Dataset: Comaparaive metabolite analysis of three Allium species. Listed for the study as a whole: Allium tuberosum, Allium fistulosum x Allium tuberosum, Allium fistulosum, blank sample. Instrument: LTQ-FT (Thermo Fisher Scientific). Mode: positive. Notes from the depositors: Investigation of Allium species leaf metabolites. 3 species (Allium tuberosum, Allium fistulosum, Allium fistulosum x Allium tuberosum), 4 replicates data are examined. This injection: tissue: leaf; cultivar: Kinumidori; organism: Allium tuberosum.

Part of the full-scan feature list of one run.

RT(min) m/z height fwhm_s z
55.83 540.605 1.8e4 29 3
55.88 609.314 2.7e4 32 -
55.90 309.004 7.0e4 6 -
55.90 267.951 4.7e4 9 -
56.00 478.988 2.0e4 47 -
56.02 236.184 5.7e4 10 -
56.07 265.954 9.7e4 7 -
56.07 609.241 5.2e4 116 -
56.07 811.385 4.2e4 31 -
56.07 380.033 3.6e4 29 -
56.07 313.992 3.3e4 19 -
56.07 626.347 1.6e4 54 -
56.07 540.940 1.5e4 31 -
56.07 1185.657 1.5e4 85 -
56.12 814.974 1.7e4 20 -
56.12 415.198 1.5e4 7 -
56.14 376.039 9.6e4 20 -
56.14 309.004 7.5e4 22 -
56.24 309.994 6.7e4 32 -
56.24 267.952 6.0e4 12 -
56.27 265.954 6.8e4 15 -
56.27 415.450 1.6e4 16 -
56.29 236.184 5.8e4 28 -
56.31 313.992 2.5e4 23 -
56.31 816.972 2.2e4 29 -
56.34 236.185 4.7e4 13 -
56.44 265.954 6.6e4 16 1
56.44 310.001 4.9e4 15 -
56.49 379.039 1.6e4 56 -
56.53 610.296 5.4e4 13 -
56.56 378.036 6.7e4 19 -
56.61 309.005 8.5e4 10 -
56.61 235.178 3.4e4 10 -
56.61 553.932 2.9e4 48 -
56.68 811.381 3.0e4 23 -
56.68 609.314 2.3e4 16 -
56.73 311.003 7.1e4 9 -
56.80 311.998 2.0e4 9 -
56.88 309.005 8.8e4 13 -
